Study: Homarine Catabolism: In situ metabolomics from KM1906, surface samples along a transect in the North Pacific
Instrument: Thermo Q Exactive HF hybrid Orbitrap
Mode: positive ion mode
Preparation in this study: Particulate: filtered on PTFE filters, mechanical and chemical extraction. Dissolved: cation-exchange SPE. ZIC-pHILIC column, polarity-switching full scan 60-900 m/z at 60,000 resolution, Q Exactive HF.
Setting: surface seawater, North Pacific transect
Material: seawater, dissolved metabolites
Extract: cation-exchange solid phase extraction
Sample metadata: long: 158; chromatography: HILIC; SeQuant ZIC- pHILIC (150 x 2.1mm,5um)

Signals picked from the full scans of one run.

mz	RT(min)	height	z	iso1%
112.087	15.31	2.1e4	-	-
462.147	15.31	2.0e4	-	-
150.091	15.31	1.8e4	-	-
184.181	15.31	1.7e4	-	-
240.069	15.31	1.6e4	-	-
119.086	15.31	1.5e4	-	-
334.090	15.32	2.0e4	-	-
98.061	15.34	2.0e4	-	-
122.060	15.35	1.7e4	-	-
304.900	15.37	4.1e4	-	-
227.295	15.37	1.5e4	-	-
261.144	15.38	1.9e4	-	-
214.902	15.38	1.7e4	-	-
213.282	15.38	1.6e4	-	-
108.056	15.41	1.6e4	-	-
156.991	15.43	3.2e4	-	-
138.066	15.45	2.3e4	-	-
227.292	15.45	1.9e4	-	-
185.117	15.45	1.8e4	-	-
591.923	15.46	1.7e4	-	-
73.077	15.46	1.6e4	-	-
518.901	15.48	3.1e4	1	42
215.164	15.49	1.5e4	-	-
320.969	15.49	1.5e4	-	-
404.859	15.49	1.5e4	-	-
100.113	15.52	8.7e4	-	-
230.175	15.52	1.9e4	-	-
124.041	15.52	1.8e4	-	-
303.903	15.52	1.7e4	-	-
421.873	15.54	1.5e4	-	-
600.850	15.57	2.8e4	-	-
599.853	15.57	1.6e4	-	-
582.839	15.59	2.6e4	-	-
195.088	15.59	1.8e4	-	-
477.869	15.59	1.5e4	-	-
440.906	15.60	2.9e4	-	-
139.988	15.60	2.8e4	-	-
179.064	15.63	1.7e4	-	-
596.878	15.65	2.7e4	-	-
207.018	15.65	2.3e4	-	-
195.122	15.65	1.8e4	-	-
200.968	15.65	1.7e4	-	-
158.118	15.65	1.5e4	-	-
344.892	15.66	2.7e4	-	-
212.165	15.66	2.2e4	-	-
470.938	15.66	2.1e4	-	-
381.880	15.66	2.0e4	-	-
124.041	15.66	1.7e4	-	-
151.097	15.66	1.5e4	-	-
578.868	15.68	3.1e4	-	-
178.986	15.68	2.4e4	-	-
495.935	15.68	2.0e4	-	-
604.821	15.68	1.8e4	-	-
214.984	15.68	1.6e4	-	-
581.842	15.68	1.5e4	-	-
383.877	15.70	1.8e4	-	-
474.894	15.71	9.4e4	-	-
473.898	15.71	2.9e4	-	-
208.935	15.71	1.9e4	-	-
170.154	15.71	1.8e4	-	-
109.065	15.71	1.8e4	-	-
360.181	15.71	1.7e4	-	-
320.969	15.73	1.7e4	-	-
105.070	15.73	1.6e4	-	-
232.114	15.73	1.6e4	-	-
252.046	15.74	1.7e4	-	-
444.895	15.77	2.3e4	-	-
314.147	15.77	1.6e4	-	-
164.971	15.79	1.7e4	-	-
141.047	15.80	1.6e4	-	-
513.946	15.85	2.0e4	-	-
469.938	15.87	6.5e4	-	-
193.002	15.87	2.1e4	-	-
704.824	15.87	1.6e4	-	-
402.885	15.91	3.4e4	-	-
457.880	15.93	3.4e4	-	-
357.973	15.93	2.4e4	-	-
128.082	15.93	1.8e4	-	-
422.912	15.93	1.5e4	-	-
362.929	15.94	2.8e4	-	-
435.951	15.94	2.6e4	-	-
343.154	15.96	1.5e4	-	-
244.933	15.98	4.4e4	-	-
499.894	15.98	2.0e4	-	-
249.185	15.99	1.7e4	-	-
202.144	15.99	1.6e4	-	-
397.916	16.01	5.0e4	-	-
125.108	16.01	1.5e4	-	-
268.893	16.02	2.4e4	-	-
517.905	16.02	1.6e4	-	-
340.349	16.07	1.5e4	-	-
390.964	16.09	4.4e4	-	-
206.140	16.09	1.7e4	-	-
124.041	16.09	1.6e4	-	-
579.867	16.09	1.6e4	-	-
320.969	16.09	1.6e4	-	-
211.097	16.10	1.7e4	-	-
501.889	16.12	1.8e4	-	-
547.916	16.12	1.7e4	-	-
384.403	16.12	1.6e4	-	-
239.128	16.13	2.4e4	-	-
573.913	16.13	2.3e4	-	-
93.070	16.13	1.5e4	-	-
133.097	16.15	2.9e4	-	-
656.845	16.15	2.2e4	-	-
313.984	16.20	4.7e4	-	-
185.117	16.20	2.1e4	-	-
477.869	16.23	1.5e4	-	-
392.960	16.24	4.0e4	-	-
577.871	16.24	1.6e4	-	-
504.862	16.26	2.7e4	1	34
166.065	16.26	1.8e4	-	-
421.873	16.26	1.7e4	-	-
127.087	16.27	1.9e4	-	-
185.154	16.29	1.9e4	-	-
195.088	16.29	1.6e4	-	-
209.154	16.30	1.6e4	-	-
443.899	16.37	1.7e4	-	-
500.891	16.38	3.1e4	-	-
159.149	16.38	1.5e4	-	-
94.066	16.40	7.6e4	-	-
111.067	16.40	6.4e4	-	-
73.040	16.40	2.4e4	-	-
111.117	16.40	2.0e4	-	-
171.102	16.40	1.7e4	-	-
71.050	16.40	1.6e4	-	-
97.040	16.41	7.7e4	-	-
85.051	16.41	6.0e4	-	-
120.056	16.41	5.1e4	-	-
77.039	16.41	4.9e4	-	-
69.045	16.41	3.5e4	-	-
123.056	16.41	3.1e4	-	-
107.061	16.41	3.0e4	-	-
85.077	16.41	2.9e4	-	-
277.098	16.41	2.6e4	-	-
97.051	16.41	2.5e4	-	-
144.081	16.41	2.4e4	-	-
70.041	16.41	2.4e4	-	-
106.066	16.41	2.3e4	-	-
86.097	16.41	1.9e4	-	-
136.076	16.41	1.8e4	-	-
63.064	16.41	1.6e4	-	-
122.060	16.41	1.6e4	-	-
105.070	16.41	1.6e4	-	-
150.128	16.41	1.5e4	-	-
84.081	16.43	1.7e4	-	-
96.056	16.44	5.4e4	-	-
162.907	16.44	3.3e4	-	-
124.039	16.44	2.0e4	-	-
99.067	16.44	1.9e4	-	-
139.075	16.44	1.8e4	-	-
261.143	16.44	1.6e4	-	-
228.105	16.46	1.8e4	-	-
128.082	16.46	1.5e4	-	-
112.087	16.48	2.0e4	-	-
208.127	16.48	1.7e4	-	-
208.191	16.48	1.5e4	-	-
214.902	16.48	1.5e4	-	-
139.050	16.48	1.5e4	-	-
101.080	16.49	2.1e4	-	-
476.891	16.49	2.0e4	-	-
255.116	16.49	1.9e4	-	-
84.045	16.49	1.7e4	-	-
398.913	16.51	3.0e4	-	-
125.082	16.51	1.8e4	-	-
99.075	16.51	1.7e4	-	-
72.045	16.51	1.6e4	-	-
393.958	16.52	2.8e4	-	-
502.882	16.52	2.5e4	-	-
151.097	16.52	1.7e4	-	-
182.027	16.52	1.6e4	-	-
213.077	16.54	1.6e4	-	-
170.154	16.54	1.6e4	-	-
136.022	16.57	7.0e4	-	-
184.889	16.57	3.0e4	-	-
351.938	16.57	1.9e4	-	-
240.884	16.57	1.6e4	-	-
404.859	16.57	1.6e4	-	-
135.067	16.57	1.6e4	-	-
117.103	16.62	2.2e4	-	-
416.862	16.62	1.7e4	-	-
189.114	16.63	1.9e4	-	-
101.060	16.65	3.3e4	-	-
513.946	16.65	1.7e4	-	-
82.053	16.65	1.6e4	-	-
202.144	16.65	1.6e4	-	-
179.011	16.68	1.6e4	-	-
482.837	16.69	2.2e4	-	-
351.938	16.69	2.0e4	-	-
333.056	16.69	1.9e4	-	-
124.040	16.69	1.8e4	-	-
211.097	16.69	1.8e4	-	-
73.077	16.69	1.6e4	-	-
423.904	16.69	1.6e4	-	-
334.090	16.71	1.8e4	-	-
159.065	16.72	2.5e4	-	-
195.122	16.72	1.7e4	-	-
395.920	16.74	5.4e4	-	-
77.039	16.76	4.1e4	-	-
143.154	16.79	1.6e4	-	-
74.061	16.80	6.1e4	-	-
382.877	16.82	6.5e4	-	-
401.887	16.82	6.1e4	-	-
323.910	16.82	2.4e4	-	-
233.123	16.82	1.7e4	-	-
303.903	16.82	1.7e4	-	-
100.051	16.83	1.7e4	-	-
547.915	16.83	1.7e4	-	-
252.046	16.83	1.6e4	-	-
127.112	16.83	1.6e4	-	-
60.058	16.85	2.6e4	-	-
477.869	16.85	1.6e4	-	-
522.872	16.86	2.8e4	-	-
460.854	16.86	1.8e4	-	-
104.107	16.86	1.7e4	-	-
124.041	16.91	1.9e4	-	-
174.113	16.91	1.7e4	-	-
227.294	16.97	1.8e4	-	-
418.896	16.97	1.8e4	-	-
217.950	16.97	1.7e4	-	-
599.853	16.97	1.6e4	-	-
441.904	16.97	1.6e4	-	-
107.967	16.99	1.8e4	-	-
72.045	16.99	1.7e4	-	-
229.199	17.00	1.7e4	-	-
495.935	17.00	1.6e4	-	-
216.160	17.00	1.6e4	-	-
297.961	17.02	1.6e4	-	-
266.915	17.05	1.9e4	-	-
480.860	17.05	1.8e4	-	-
175.054	17.07	1.8e4	-	-
153.127	17.07	1.6e4	-	-
604.822	17.08	2.1e4	-	-
220.925	17.10	4.7e4	-	-
206.140	17.10	1.9e4	-	-
77.039	17.11	4.1e4	-	-
321.914	17.11	3.3e4	-	-
380.896	17.11	1.6e4	-	-
404.859	17.13	1.8e4	-	-
93.041	17.15	2.1e4	-	-
137.057	17.15	1.6e4	-	-
280.900	17.16	1.7e4	-	-
360.181	17.16	1.6e4	-	-
209.154	17.16	1.6e4	-	-
399.891	17.18	6.4e4	-	-
420.332	17.18	2.0e4	-	-
171.102	17.18	2.0e4	-	-
97.051	17.18	1.9e4	-	-
179.064	17.18	1.8e4	-	-
125.108	17.18	1.5e4	-	-
418.895	17.19	1.7e4	-	-
70.041	17.21	1.6e4	-	-
227.292	17.22	1.8e4	-	-
101.035	17.22	1.6e4	-	-
77.039	17.24	3.9e4	-	-
136.076	17.25	1.5e4	-	-
318.939	17.27	4.9e4	-	-
164.971	17.27	1.6e4	-	-
375.938	17.29	3.0e4	-	-
422.870	17.30	4.8e4	-	-
120.973	17.30	2.5e4	-	-
129.957	17.30	2.1e4	-	-
294.973	17.30	1.8e4	-	-
379.902	17.30	1.7e4	-	-
462.147	17.30	1.7e4	-	-
233.123	17.30	1.6e4	-	-
333.056	17.30	1.6e4	-	-
106.972	17.32	2.3e4	-	-
124.097	17.32	1.8e4	-	-
378.863	17.32	1.7e4	-	-
340.268	17.32	1.5e4	-	-
60.058	17.33	1.6e4	-	-
334.090	17.33	1.6e4	-	-
191.128	17.35	2.0e4	-	-
186.912	17.36	1.8e4	-	-
364.867	17.36	1.7e4	-	-
279.903	17.38	1.6e4	-	-
144.928	17.41	9.1e4	-	-
184.181	17.41	1.7e4	-	-
77.039	17.43	3.9e4	-	-
315.921	17.43	2.3e4	-	-
217.950	17.43	1.5e4	-	-
278.903	17.44	7.7e4	-	-
452.881	17.44	2.8e4	-	-
274.894	17.44	1.9e4	-	-
383.877	17.44	1.6e4	-	-
506.853	17.46	1.7e4	-	-
230.916	17.46	1.7e4	-	-
151.097	17.46	1.6e4	-	-
250.051	17.47	2.7e4	-	-
242.907	17.47	2.0e4	-	-
423.904	17.47	1.7e4	-	-
71.050	17.47	1.7e4	-	-
186.944	17.49	2.7e4	-	-
211.170	17.49	1.5e4	-	-
136.950	17.50	3.8e4	-	-
78.956	17.50	3.4e4	-	-
266.915	17.50	1.5e4	-	-
96.958	17.52	7.0e4	-	-
234.918	17.52	6.6e4	-	-
268.893	17.52	3.3e4	-	-
153.077	17.52	1.8e4	-	-
218.936	17.54	6.3e4	-	-
296.918	17.54	1.8e4	-	-
227.296	17.54	1.7e4	-	-
314.147	17.55	1.6e4	-	-
124.041	17.55	1.5e4	-	-
168.946	17.57	8.5e4	-	-
203.956	17.57	6.8e4	-	-
381.881	17.57	1.7e4	-	-
240.918	17.58	3.4e4	-	-
186.953	17.58	2.6e4	-	-
275.928	17.58	2.3e4	-	-
335.978	17.58	2.1e4	-	-
209.154	17.58	2.0e4	-	-
214.984	17.58	1.8e4	-	-
142.948	17.61	5.9e4	-	-
274.910	17.61	2.4e4	-	-
208.935	17.61	2.3e4	-	-
183.138	17.61	1.7e4	-	-
215.164	17.61	1.6e4	-	-
261.143	17.61	1.5e4	-	-
164.930	17.64	4.2e4	-	-
300.885	17.64	3.7e4	-	-
195.122	17.72	1.7e4	-	-
211.097	17.72	1.7e4	-	-
584.792	17.74	2.6e4	-	-
81.071	17.74	1.7e4	-	-
241.004	17.74	1.6e4	-	-
200.968	17.74	1.5e4	-	-
520.355	17.75	2.4e4	-	-
640.787	17.75	1.9e4	-	-
544.799	17.75	1.7e4	-	-
111.040	17.78	1.8e4	-	-
579.781	17.78	1.5e4	-	-
255.116	17.80	2.0e4	-	-
286.874	17.80	2.0e4	-	-
125.071	17.82	9.4e4	-	-
300.844	17.82	6.3e4	-	-
319.880	17.82	4.5e4	-	-
227.292	17.82	2.0e4	-	-
662.769	17.82	2.0e4	-	-
171.102	17.82	1.7e4	-	-
139.075	17.82	1.7e4	-	-
597.792	17.83	4.9e4	-	-
624.729	17.83	3.0e4	-	-
490.894	17.83	2.2e4	-	-
60.058	17.83	1.9e4	-	-
97.051	17.83	1.8e4	-	-
72.045	17.83	1.6e4	-	-
127.087	17.83	1.6e4	-	-
776.740	17.85	9.4e4	-	-
568.734	17.85	7.7e4	-	-
798.721	17.85	6.6e4	-	-
754.758	17.85	6.3e4	-	-
285.964	17.85	5.6e4	-	-
341.862	17.85	4.5e4	-	-
803.678	17.85	4.5e4	-	-
542.890	17.85	4.4e4	-	-
258.930	17.85	3.4e4	-	-
562.720	17.85	3.4e4	-	-
531.886	17.85	3.3e4	-	-
547.846	17.85	3.0e4	-	-
569.828	17.85	2.9e4	-	-
603.743	17.85	2.8e4	-	-
517.862	17.85	2.4e4	-	-
67.042	17.85	2.0e4	-	-
786.651	17.85	1.9e4	-	-
166.050	17.85	1.8e4	-	-
276.964	17.85	1.7e4	-	-
251.985	17.85	1.7e4	-	-
157.122	17.85	1.7e4	-	-
125.108	17.85	1.5e4	-	-
793.766	17.86	7.1e4	-	-
781.695	17.86	7.0e4	-	-
298.960	17.86	5.2e4	-	-
788.811	17.86	5.2e4	-	-
592.836	17.86	3.6e4	-	-
581.761	17.86	3.0e4	-	-
574.826	17.86	2.2e4	-	-
278.862	17.88	5.8e4	-	-
771.785	17.88	5.6e4	-	-
264.893	17.88	4.6e4	-	-
535.781	17.88	3.4e4	-	-
357.892	17.88	2.7e4	-	-
344.929	17.88	2.7e4	-	-
540.740	17.88	2.1e4	-	-
325.885	17.88	2.1e4	-	-
303.904	17.88	1.9e4	-	-
88.022	17.88	1.7e4	-	-
359.873	17.88	1.7e4	-	-
602.747	17.89	4.4e4	-	-
516.864	17.89	3.6e4	-	-
759.714	17.89	3.1e4	-	-
576.806	17.89	2.8e4	-	-
521.819	17.89	2.7e4	-	-
808.633	17.89	2.6e4	-	-
229.199	17.89	2.5e4	-	-
423.915	17.89	2.4e4	-	-
495.849	17.89	2.2e4	-	-
